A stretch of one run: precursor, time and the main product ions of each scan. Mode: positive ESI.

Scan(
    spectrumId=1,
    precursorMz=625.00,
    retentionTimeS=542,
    ms2=[(80.974,254),(84.960,75),(95.087,78),(98.985,999),(109.102,89),(119.086,70),(121.101,83),(123.082,137),(201.047,108),(279.094,105),(289.155,784),(290.158,87),(296.296,562),(297.300,117),(319.224,304),(327.158,93),(377.265,107),(391.246,94),(419.276,69),(431.276,69),(433.293,114),(439.232,265),(447.273,128),(449.285,94),(451.302,92),(505.310,83),(563.374,164),(605.382,69)]
)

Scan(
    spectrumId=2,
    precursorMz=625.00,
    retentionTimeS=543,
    ms2=[(80.974,257),(84.960,118),(98.984,999),(109.102,121),(119.086,112),(121.101,103),(123.081,207),(201.047,136),(279.094,151),(289.155,730),(296.295,726),(297.299,131),(319.224,358),(367.154,139),(377.266,142),(391.245,123),(419.276,102),(431.278,103),(433.256,103),(433.291,143),(439.230,340),(447.273,192),(449.289,154),(451.301,126),(501.332,103),(505.313,124),(563.371,309),(605.381,120)]
)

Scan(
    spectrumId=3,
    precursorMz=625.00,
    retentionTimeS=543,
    ms2=[(80.974,232),(84.960,161),(98.984,999),(109.102,175),(119.086,174),(121.102,176),(123.081,297),(201.047,225),(279.094,222),(289.156,697),(296.295,991),(297.299,175),(319.225,464),(367.154,340),(377.267,218),(391.245,174),(417.263,153),(419.277,151),(433.292,276),(439.232,520),(447.271,289),(448.303,171),(449.288,192),(451.302,195),(479.342,161),(505.313,178),(563.374,499),(605.383,237)]
)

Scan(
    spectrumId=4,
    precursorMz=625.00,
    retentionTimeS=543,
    ms2=[(84.960,215),(95.086,224),(98.985,868),(109.102,270),(119.086,239),(121.101,258),(123.080,437),(201.047,330),(279.095,338),(289.155,555),(296.295,999),(319.225,550),(361.137,268),(367.154,712),(375.251,217),(377.266,294),(391.244,247),(419.277,242),(431.277,240),(433.291,388),(439.231,756),(447.272,469),(448.295,242),(449.279,224),(451.302,336),(463.304,213),(563.371,646),(605.383,387)]
)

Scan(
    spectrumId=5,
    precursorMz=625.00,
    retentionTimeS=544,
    ms2=[(84.960,226),(95.086,224),(98.984,537),(109.102,289),(119.086,243),(121.102,258),(123.081,468),(201.047,388),(279.096,405),(289.154,343),(296.295,713),(319.225,532),(361.137,361),(367.153,999),(375.251,231),(377.266,310),(391.246,288),(405.265,199),(433.287,427),(439.231,785),(447.272,467),(449.284,269),(451.303,287),(463.301,257),(491.299,213),(505.312,201),(563.372,550),(605.384,427)]
)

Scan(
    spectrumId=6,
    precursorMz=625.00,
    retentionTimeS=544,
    ms2=[(84.960,197),(95.086,187),(98.985,306),(109.102,208),(119.086,207),(121.102,205),(123.081,399),(201.047,302),(279.094,322),(289.155,215),(296.295,288),(319.224,386),(361.136,423),(367.153,999),(375.251,219),(377.265,222),(391.246,230),(419.277,188),(431.276,202),(433.291,312),(439.232,673),(447.274,329),(449.288,259),(451.301,260),(463.301,194),(505.314,207),(563.368,324),(605.386,410)]
)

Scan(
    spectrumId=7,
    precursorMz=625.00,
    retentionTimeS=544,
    ms2=[(84.960,172),(98.985,234),(107.086,149),(109.102,200),(119.086,158),(121.101,201),(123.081,348),(201.048,282),(279.094,273),(319.225,339),(361.136,381),(367.153,999),(375.250,195),(377.266,170),(391.247,192),(419.274,175),(431.277,169),(433.292,308),(439.232,519),(447.273,266),(449.286,194),(451.302,201),(461.291,150),(505.315,174),(507.325,171),(563.371,179),(605.384,385),(607.398,283)]
)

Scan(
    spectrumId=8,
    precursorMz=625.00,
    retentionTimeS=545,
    ms2=[(95.086,148),(98.985,158),(109.101,211),(119.086,167),(121.101,189),(123.081,338),(201.047,238),(279.094,250),(319.225,349),(361.136,399),(367.153,999),(375.250,167),(377.264,148),(391.245,180),(419.278,145),(431.277,169),(433.290,304),(439.231,413),(447.271,234),(449.286,187),(451.303,182),(461.286,183),(491.298,165),(505.309,203),(509.309,147),(523.251,162),(605.385,495),(607.398,408)]
)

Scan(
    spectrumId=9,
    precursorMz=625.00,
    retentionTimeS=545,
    ms2=[(84.960,176),(109.102,208),(119.086,192),(121.102,192),(123.081,371),(201.047,271),(279.094,298),(319.225,405),(361.137,355),(367.153,999),(375.250,208),(377.265,173),(391.245,177),(431.276,181),(433.288,378),(439.230,432),(447.270,220),(449.287,218),(461.288,179),(463.303,169),(491.297,162),(505.314,176),(509.310,159),(523.254,221),(549.336,158),(605.385,595),(606.390,176),(607.400,472)]
)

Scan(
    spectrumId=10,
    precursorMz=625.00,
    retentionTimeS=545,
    ms2=[(84.960,207),(95.086,194),(109.102,230),(119.086,182),(121.102,219),(123.081,396),(201.047,357),(279.094,322),(319.224,449),(361.136,356),(367.153,999),(375.250,239),(377.266,214),(391.246,187),(419.276,185),(431.275,209),(433.292,409),(439.232,598),(447.272,253),(449.288,280),(451.300,182),(461.288,183),(491.302,187),(509.310,184),(523.255,308),(605.385,719),(606.387,217),(607.398,514)]
)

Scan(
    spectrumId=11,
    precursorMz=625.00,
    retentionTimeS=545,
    ms2=[(84.960,253),(95.086,231),(109.102,288),(119.085,209),(121.101,265),(123.043,224),(123.081,500),(201.047,340),(279.093,385),(319.224,531),(361.136,349),(367.153,999),(375.251,301),(419.276,233),(431.276,216),(433.289,523),(439.231,770),(447.273,332),(449.289,286),(451.301,224),(461.288,225),(463.300,238),(505.314,250),(509.309,243),(523.253,402),(605.385,934),(606.389,220),(607.398,495)]
)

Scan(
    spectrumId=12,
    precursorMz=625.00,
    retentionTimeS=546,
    ms2=[(84.960,255),(95.086,270),(109.102,309),(119.085,233),(121.101,292),(123.081,445),(201.046,356),(256.264,322),(279.095,370),(309.279,338),(319.224,503),(361.137,257),(367.154,824),(375.248,325),(391.246,240),(431.276,266),(433.288,599),(439.232,975),(447.271,387),(449.286,294),(461.287,287),(463.302,235),(491.300,239),(505.314,269),(523.254,508),(605.386,999),(606.389,278),(607.395,364)]
)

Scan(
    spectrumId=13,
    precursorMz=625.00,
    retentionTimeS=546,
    ms2=[(84.960,250),(95.086,238),(109.102,305),(119.086,244),(121.101,293),(123.081,459),(201.047,392),(256.264,531),(279.094,406),(309.279,397),(319.225,483),(367.153,557),(375.250,311),(419.276,231),(431.276,250),(433.292,466),(439.231,999),(447.272,413),(449.286,294),(461.290,228),(463.302,225),(491.300,240),(505.312,259),(523.252,510),(563.339,248),(605.386,957),(606.391,251),(607.392,263)]
)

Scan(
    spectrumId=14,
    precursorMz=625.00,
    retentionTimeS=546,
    ms2=[(84.960,233),(95.086,265),(109.102,324),(121.102,282),(123.081,472),(201.047,344),(256.264,743),(279.094,362),(309.279,380),(319.224,430),(338.342,276),(357.149,285),(367.153,408),(375.251,293),(419.277,262),(431.276,257),(433.289,539),(439.231,990),(447.272,370),(449.289,244),(461.290,239),(463.302,250),(491.299,237),(505.312,263),(509.308,238),(523.253,618),(605.385,999),(606.390,256)]
)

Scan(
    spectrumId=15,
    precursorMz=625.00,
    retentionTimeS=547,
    ms2=[(84.960,234),(95.086,254),(109.101,287),(121.101,283),(123.042,236),(123.080,491),(201.047,324),(256.263,666),(279.094,336),(309.279,272),(319.225,429),(321.240,235),(338.343,306),(357.147,268),(367.154,308),(375.251,338),(391.248,239),(419.275,264),(433.290,557),(439.231,942),(447.273,354),(449.287,285),(461.288,229),(463.303,229),(505.313,312),(523.254,514),(605.385,999),(606.388,268)]
)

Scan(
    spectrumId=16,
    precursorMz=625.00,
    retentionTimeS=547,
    ms2=[(84.960,258),(95.086,243),(109.102,316),(119.086,253),(121.101,310),(123.081,485),(201.048,389),(249.183,241),(256.264,585),(279.093,386),(319.224,415),(321.240,279),(357.149,275),(367.153,253),(375.251,379),(419.276,288),(421.293,278),(433.291,538),(439.231,961),(447.271,356),(449.286,311),(461.288,247),(463.303,270),(491.296,237),(505.312,347),(523.254,505),(605.385,999),(606.390,299)]
)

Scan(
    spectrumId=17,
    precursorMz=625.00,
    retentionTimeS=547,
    ms2=[(84.960,271),(95.086,232),(109.102,338),(119.086,268),(121.102,303),(123.081,517),(201.048,378),(249.183,272),(256.264,374),(279.095,384),(319.224,389),(321.239,266),(357.149,316),(375.250,403),(391.246,257),(415.211,223),(419.276,272),(421.291,323),(433.291,517),(439.231,931),(447.273,363),(449.289,313),(461.292,261),(505.310,331),(509.311,261),(523.252,333),(605.386,999),(606.390,285)]
)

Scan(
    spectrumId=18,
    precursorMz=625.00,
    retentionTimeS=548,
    ms2=[(84.960,288),(95.086,268),(109.101,314),(119.086,265),(121.101,323),(123.081,539),(201.047,368),(249.183,279),(279.095,421),(319.224,377),(321.241,336),(357.148,350),(375.250,434),(391.245,279),(415.211,369),(419.276,339),(421.291,328),(433.290,644),(439.231,999),(447.273,372),(449.283,352),(461.289,256),(463.303,286),(489.321,259),(505.315,316),(523.252,286),(605.385,963),(606.389,276)]
)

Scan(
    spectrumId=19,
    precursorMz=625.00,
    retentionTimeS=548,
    ms2=[(84.960,307),(95.086,223),(109.101,278),(119.086,226),(121.102,300),(123.080,528),(201.047,392),(249.183,230),(279.094,380),(319.224,350),(321.239,289),(357.148,334),(375.251,452),(377.265,235),(391.245,298),(415.211,487),(419.277,250),(421.292,266),(433.291,550),(439.231,999),(447.271,380),(449.285,281),(463.299,283),(505.313,294),(509.308,261),(523.254,246),(605.384,865),(606.388,236)]
)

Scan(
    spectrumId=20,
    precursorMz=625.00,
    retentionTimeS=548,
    ms2=[(84.960,238),(109.102,285),(119.086,236),(121.101,296),(123.081,464),(201.046,464),(279.094,414),(319.224,340),(321.238,241),(333.206,233),(357.148,339),(363.252,248),(375.251,354),(391.247,316),(415.210,539),(419.276,270),(421.293,256),(431.276,262),(433.289,576),(439.231,999),(447.271,347),(449.290,262),(461.288,260),(463.299,318),(505.315,305),(509.310,242),(523.253,253),(605.385,748)]
)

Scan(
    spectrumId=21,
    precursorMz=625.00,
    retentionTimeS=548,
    ms2=[(84.960,283),(109.101,288),(119.086,216),(121.101,283),(123.043,217),(123.081,498),(201.047,435),(279.094,410),(319.225,368),(321.241,222),(357.147,388),(363.250,243),(375.249,430),(391.244,244),(415.209,509),(419.275,218),(421.292,233),(431.275,207),(433.291,500),(439.230,999),(447.272,298),(449.287,303),(463.297,340),(489.320,262),(491.295,214),(505.312,344),(523.255,311),(605.385,602)]
)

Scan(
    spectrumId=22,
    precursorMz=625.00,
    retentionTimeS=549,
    ms2=[(84.960,273),(109.102,292),(119.086,243),(121.101,282),(123.081,559),(201.047,359),(279.094,377),(279.158,242),(319.225,357),(357.148,410),(363.250,253),(375.250,386),(377.266,235),(391.246,220),(415.210,402),(419.276,287),(433.291,483),(439.231,999),(440.235,208),(447.273,324),(449.286,232),(463.302,272),(475.298,216),(489.318,213),(505.315,357),(509.307,221),(523.254,300),(605.384,547)]
)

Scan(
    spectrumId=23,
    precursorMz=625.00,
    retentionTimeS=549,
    ms2=[(84.960,287),(95.087,239),(109.101,288),(119.086,239),(121.101,283),(123.042,225),(123.081,490),(201.047,440),(279.094,414),(279.157,223),(319.224,414),(357.148,429),(363.251,247),(375.250,322),(391.246,277),(415.210,343),(419.277,302),(431.206,234),(431.276,226),(433.291,572),(439.231,999),(447.269,238),(449.285,267),(463.303,237),(505.314,398),(523.253,325),(525.269,257),(605.383,495)]
)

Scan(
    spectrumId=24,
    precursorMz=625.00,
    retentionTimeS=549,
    ms2=[(84.960,293),(91.055,242),(95.086,236),(109.102,343),(119.086,274),(121.101,288),(123.081,531),(201.047,426),(279.094,382),(319.225,448),(357.148,448),(363.249,276),(375.250,378),(377.266,241),(391.244,284),(419.277,314),(431.204,235),(433.290,555),(435.305,241),(439.230,999),(447.275,305),(449.282,298),(463.303,279),(505.312,400),(509.310,261),(523.253,335),(525.265,272),(605.384,431)]
)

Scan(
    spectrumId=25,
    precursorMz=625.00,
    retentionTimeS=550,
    ms2=[(84.960,298),(95.086,306),(109.102,358),(119.086,308),(121.101,293),(123.081,559),(201.047,458),(279.095,446),(279.157,241),(319.224,492),(351.131,243),(357.148,455),(363.251,252),(375.250,362),(377.265,286),(407.276,279),(419.276,304),(433.290,611),(439.231,999),(447.271,294),(449.282,244),(463.303,309),(489.318,310),(505.312,435),(509.309,288),(523.254,318),(525.268,320),(605.385,355)]
)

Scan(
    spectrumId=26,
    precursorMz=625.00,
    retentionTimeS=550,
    ms2=[(84.960,330),(95.086,310),(105.070,282),(109.101,334),(119.085,295),(121.101,370),(123.042,280),(123.081,637),(201.047,508),(279.094,498),(319.224,556),(357.148,508),(363.251,288),(375.249,461),(377.265,302),(391.247,333),(407.275,308),(419.277,336),(433.290,581),(435.307,298),(439.231,999),(447.271,403),(449.288,375),(463.305,334),(505.313,388),(509.312,380),(525.270,463),(605.380,359)]
)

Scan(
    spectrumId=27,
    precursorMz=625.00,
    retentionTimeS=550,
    ms2=[(84.960,377),(95.086,334),(109.101,465),(119.086,349),(121.101,404),(123.042,326),(123.081,738),(201.046,476),(210.087,331),(279.094,521),(319.225,593),(357.147,516),(375.250,515),(377.265,337),(391.248,417),(403.283,316),(407.277,474),(419.276,354),(431.277,319),(433.291,646),(435.307,329),(439.231,999),(447.272,488),(449.290,359),(463.303,379),(505.314,595),(525.270,506),(549.338,382)]
)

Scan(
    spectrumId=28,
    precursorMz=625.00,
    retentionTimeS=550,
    ms2=[(84.960,442),(95.086,369),(109.101,454),(119.086,374),(121.101,423),(123.081,823),(201.046,612),(279.094,623),(279.158,359),(319.224,643),(357.147,500),(363.250,362),(375.250,610),(377.266,408),(391.245,400),(407.275,584),(419.276,469),(431.275,348),(433.291,660),(439.232,999),(447.272,449),(449.287,392),(451.267,364),(463.302,466),(491.293,352),(505.311,648),(525.268,648),(605.379,408)]
)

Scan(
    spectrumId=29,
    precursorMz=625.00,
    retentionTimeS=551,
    ms2=[(84.959,548),(95.086,490),(107.086,434),(109.102,573),(119.086,539),(121.101,602),(123.042,453),(123.080,959),(201.047,717),(210.087,456),(279.094,776),(319.224,759),(357.148,539),(363.251,451),(375.250,759),(391.249,567),(391.283,430),(407.276,785),(419.276,524),(433.290,860),(439.231,999),(447.272,636),(449.286,625),(463.301,752),(491.298,459),(505.314,675),(509.308,433),(525.270,838)]
)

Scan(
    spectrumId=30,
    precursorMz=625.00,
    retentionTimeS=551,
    ms2=[(84.960,639),(95.086,561),(109.102,637),(121.101,611),(123.042,514),(123.081,999),(201.047,767),(210.087,500),(279.095,873),(309.279,471),(319.224,775),(363.251,535),(375.251,791),(377.266,483),(407.276,821),(419.275,525),(431.276,503),(433.293,729),(439.232,975),(447.271,649),(449.291,548),(463.302,596),(489.326,513),(505.314,637),(525.268,798),(529.244,514),(549.341,469),(563.358,469)]
)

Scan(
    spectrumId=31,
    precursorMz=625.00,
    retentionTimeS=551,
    ms2=[(84.960,553),(109.101,676),(119.086,538),(121.102,647),(123.042,518),(123.081,999),(201.047,769),(210.087,507),(279.094,837),(309.279,669),(319.224,761),(363.251,506),(375.249,854),(391.246,640),(407.275,909),(419.276,603),(431.277,504),(433.290,852),(439.233,935),(447.275,671),(449.286,572),(451.301,504),(463.302,536),(489.327,575),(491.300,521),(505.311,603),(525.268,879),(549.344,616)]
)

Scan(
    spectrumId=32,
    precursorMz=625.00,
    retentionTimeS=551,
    ms2=[(84.960,604),(109.102,626),(121.101,627),(123.080,990),(201.047,948),(279.094,938),(309.279,709),(319.226,738),(321.241,552),(363.251,615),(375.251,840),(377.265,545),(391.247,548),(407.277,899),(419.276,554),(431.275,503),(433.290,816),(435.307,500),(439.232,999),(447.273,625),(449.290,531),(451.303,565),(463.302,591),(489.322,502),(505.314,664),(525.268,801),(529.244,561),(549.340,553)]
)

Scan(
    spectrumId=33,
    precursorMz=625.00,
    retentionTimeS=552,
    ms2=[(84.960,471),(109.101,460),(121.101,522),(123.081,999),(201.047,701),(279.094,677),(309.279,918),(319.225,633),(363.251,631),(375.250,667),(377.265,479),(391.246,580),(407.276,710),(419.279,473),(421.291,521),(431.276,472),(433.291,739),(439.230,996),(447.275,491),(449.290,476),(451.303,546),(463.302,515),(489.327,472),(491.300,596),(505.313,574),(525.267,697),(529.242,459),(549.339,476)]
)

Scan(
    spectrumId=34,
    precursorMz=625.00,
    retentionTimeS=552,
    ms2=[(84.960,401),(109.102,444),(119.086,391),(121.102,464),(123.081,721),(201.047,612),(279.094,534),(309.280,829),(319.224,575),(321.240,378),(363.250,694),(375.250,593),(377.267,402),(391.246,436),(407.277,578),(419.276,398),(431.277,373),(433.290,615),(439.231,999),(447.273,477),(449.288,423),(451.302,459),(463.301,448),(489.326,469),(505.312,475),(525.269,523),(529.243,401),(549.341,423)]
)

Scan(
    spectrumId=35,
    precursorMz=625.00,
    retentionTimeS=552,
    ms2=[(84.960,375),(109.101,354),(119.086,318),(121.102,381),(123.081,667),(201.047,505),(279.094,473),(309.279,661),(319.225,478),(353.353,401),(363.251,629),(375.251,477),(377.267,360),(391.245,379),(407.277,501),(419.276,313),(421.292,340),(433.293,475),(439.231,999),(447.269,387),(451.302,345),(491.298,322),(505.314,381),(523.254,317),(525.268,487),(529.242,358),(549.340,374),(611.306,355)]
)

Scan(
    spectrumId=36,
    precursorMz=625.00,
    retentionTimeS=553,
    ms2=[(84.960,399),(95.086,317),(109.102,413),(121.102,391),(123.081,585),(201.047,468),(279.094,516),(309.279,535),(319.224,483),(353.353,432),(363.251,665),(375.249,532),(377.266,324),(391.246,313),(407.276,411),(421.292,323),(431.275,310),(433.291,520),(439.232,999),(447.273,406),(449.286,341),(463.301,350),(489.331,358),(505.315,338),(525.269,426),(529.245,364),(549.341,349),(611.304,350)]
)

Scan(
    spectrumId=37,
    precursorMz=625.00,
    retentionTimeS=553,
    ms2=[(84.960,395),(109.102,436),(121.101,382),(123.081,748),(201.048,566),(279.095,537),(309.279,523),(319.223,499),(353.353,410),(363.251,784),(375.251,635),(377.266,359),(391.247,479),(407.277,402),(419.277,369),(431.275,375),(433.292,578),(439.230,999),(447.272,402),(449.288,366),(463.301,434),(489.321,425),(491.296,368),(505.312,396),(525.269,546),(529.242,380),(549.339,377),(611.306,478)]
)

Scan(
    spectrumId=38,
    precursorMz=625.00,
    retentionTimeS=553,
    ms2=[(84.960,500),(109.101,504),(119.086,429),(121.102,442),(123.081,837),(201.047,684),(279.093,672),(309.280,512),(319.224,714),(363.251,758),(375.250,747),(377.265,399),(391.245,463),(407.278,442),(419.276,447),(431.277,395),(433.290,612),(439.231,999),(447.275,477),(449.286,483),(463.301,519),(491.300,435),(505.313,469),(523.254,483),(525.268,657),(529.242,394),(549.336,432),(611.308,465)]
)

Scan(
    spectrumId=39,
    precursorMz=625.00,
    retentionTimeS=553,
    ms2=[(84.960,671),(95.086,541),(109.102,628),(119.086,566),(121.101,639),(123.080,999),(201.047,926),(279.094,875),(319.225,818),(363.251,922),(375.249,987),(391.248,622),(403.280,519),(407.276,525),(419.277,637),(431.277,517),(433.290,715),(439.231,908),(447.273,641),(449.285,611),(463.303,638),(489.322,615),(491.297,577),(505.312,669),(523.254,816),(525.268,888),(549.341,580),(611.304,692)]
)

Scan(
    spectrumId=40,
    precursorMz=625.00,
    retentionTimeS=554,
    ms2=[(84.960,673),(105.071,494),(109.101,624),(121.102,557),(123.043,510),(123.081,999),(201.047,846),(279.094,937),(319.225,886),(361.237,517),(363.250,898),(375.250,959),(377.264,569),(407.275,518),(419.277,577),(431.276,504),(433.290,741),(439.232,606),(447.272,624),(449.284,658),(463.303,559),(489.322,544),(491.297,489),(505.313,581),(523.252,957),(525.268,743),(549.342,519),(611.305,713)]
)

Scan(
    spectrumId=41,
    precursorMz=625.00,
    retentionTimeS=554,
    ms2=[(84.960,569),(105.070,477),(109.102,611),(119.086,476),(121.101,499),(123.080,954),(201.047,856),(279.093,791),(319.225,852),(357.260,461),(363.251,794),(375.250,951),(377.265,468),(419.276,601),(431.277,532),(433.292,733),(439.231,598),(447.272,524),(449.286,559),(463.301,609),(489.325,554),(491.297,543),(505.316,480),(523.253,999),(525.269,630),(533.355,464),(549.339,462),(611.304,657)]
)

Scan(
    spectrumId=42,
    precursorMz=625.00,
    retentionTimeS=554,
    ms2=[(84.960,525),(95.086,427),(105.070,423),(109.101,500),(119.086,397),(121.101,462),(123.081,877),(201.046,721),(279.094,761),(319.224,791),(357.147,578),(357.261,460),(363.252,739),(375.251,822),(415.209,487),(419.276,584),(431.276,483),(433.294,611),(439.232,464),(447.273,552),(449.287,469),(463.302,568),(491.300,499),(505.314,554),(523.253,999),(525.268,550),(549.338,422),(611.305,521)]
)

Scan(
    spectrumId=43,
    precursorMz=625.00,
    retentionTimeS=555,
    ms2=[(84.960,515),(95.086,436),(105.071,451),(109.101,519),(119.086,452),(121.102,560),(123.080,875),(201.047,769),(279.094,787),(297.279,473),(319.225,856),(357.147,995),(357.260,597),(363.250,604),(375.248,908),(415.211,834),(419.276,559),(431.276,585),(433.291,648),(435.309,438),(439.231,564),(449.286,553),(463.304,537),(489.322,506),(491.300,524),(505.311,545),(523.254,999),(525.269,460)]
)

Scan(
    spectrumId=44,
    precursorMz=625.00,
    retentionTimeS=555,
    ms2=[(84.960,315),(105.070,294),(109.101,318),(119.086,307),(121.101,312),(123.081,522),(201.047,455),(279.093,450),(297.279,411),(319.224,470),(351.130,374),(357.147,999),(357.259,334),(363.250,403),(375.250,581),(403.282,261),(415.210,782),(419.274,310),(431.274,307),(433.292,372),(439.232,390),(447.272,296),(449.287,299),(463.301,348),(489.319,285),(491.297,275),(505.314,268),(523.254,517)]
)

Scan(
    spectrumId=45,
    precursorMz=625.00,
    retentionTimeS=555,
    ms2=[(84.960,189),(105.071,176),(109.102,216),(121.101,221),(123.081,347),(201.047,304),(279.094,282),(297.279,246),(319.224,287),(351.131,439),(357.147,999),(357.259,208),(363.250,217),(375.250,354),(392.158,172),(401.286,186),(415.210,618),(419.275,220),(431.276,200),(433.293,235),(435.303,216),(439.232,246),(447.273,200),(463.303,174),(489.328,189),(491.296,178),(505.313,190),(523.253,289)]
)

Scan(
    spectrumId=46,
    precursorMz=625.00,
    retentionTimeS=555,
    ms2=[(84.960,130),(95.086,135),(109.102,148),(119.086,137),(121.101,162),(123.081,261),(201.047,201),(279.093,197),(297.279,144),(319.224,181),(351.129,448),(357.147,999),(357.258,140),(358.151,155),(363.250,178),(375.251,258),(392.156,191),(401.287,172),(415.210,558),(419.277,150),(431.276,141),(433.293,156),(439.232,168),(449.283,130),(463.303,164),(489.327,128),(491.298,130),(523.252,179)]
)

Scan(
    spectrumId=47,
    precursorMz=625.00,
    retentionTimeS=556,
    ms2=[(84.960,104),(95.086,98),(105.070,102),(109.101,117),(121.101,113),(123.080,222),(201.047,174),(279.094,169),(319.225,145),(351.130,438),(357.147,999),(358.152,167),(375.251,160),(376.180,119),(392.157,192),(401.285,113),(407.275,114),(415.209,425),(416.213,102),(419.277,110),(431.277,107),(433.292,105),(435.307,106),(439.231,114),(447.274,114),(463.303,99),(489.320,106),(523.254,134)]
)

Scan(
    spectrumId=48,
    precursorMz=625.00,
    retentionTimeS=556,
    ms2=[(84.960,88),(95.086,88),(105.070,92),(107.086,78),(109.101,107),(119.086,86),(121.101,114),(123.080,183),(158.154,133),(201.047,150),(279.094,147),(319.224,114),(351.130,443),(352.135,80),(357.147,999),(358.151,155),(363.251,87),(375.251,136),(376.180,110),(392.156,209),(407.276,97),(410.130,115),(415.209,360),(416.215,83),(439.232,78),(463.299,94),(491.300,85),(523.253,96)]
)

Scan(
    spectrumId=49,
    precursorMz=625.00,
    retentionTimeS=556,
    ms2=[(95.086,80),(105.070,75),(109.101,93),(119.086,75),(121.101,92),(123.081,168),(158.155,198),(201.047,138),(279.095,137),(319.224,108),(351.130,444),(352.135,74),(357.147,999),(358.151,164),(363.251,75),(375.250,104),(376.180,108),(377.264,79),(392.157,218),(401.284,79),(407.275,84),(410.131,117),(415.209,306),(431.277,81),(433.292,90),(447.272,84),(449.285,77),(523.253,117)]
)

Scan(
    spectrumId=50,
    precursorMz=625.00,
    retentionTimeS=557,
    ms2=[(84.960,86),(95.086,78),(105.070,85),(109.102,117),(119.086,85),(121.101,96),(123.081,167),(158.154,209),(201.046,127),(279.095,144),(313.235,82),(319.225,103),(351.130,456),(357.147,999),(358.151,184),(375.251,98),(376.179,117),(377.266,87),(392.157,215),(401.284,77),(407.279,96),(410.130,110),(415.210,232),(419.278,79),(431.277,78),(433.291,98),(505.314,77),(523.253,124)]
)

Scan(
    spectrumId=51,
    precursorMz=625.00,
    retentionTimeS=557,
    ms2=[(109.102,103),(119.086,87),(121.101,100),(123.081,179),(158.155,227),(201.047,134),(279.094,148),(313.235,134),(319.225,102),(351.131,471),(357.148,999),(358.151,172),(358.368,94),(363.251,84),(375.251,98),(376.178,117),(377.266,102),(392.157,227),(401.286,93),(407.277,89),(410.131,115),(415.210,213),(419.278,94),(431.276,80),(433.291,104),(447.272,85),(491.300,90),(523.252,149)]
)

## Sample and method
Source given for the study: cover crops
Sample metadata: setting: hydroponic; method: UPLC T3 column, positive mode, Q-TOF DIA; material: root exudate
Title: CoverCrop RootExudates LCMS/MS DIA
Keywords: cover crops, root exudates
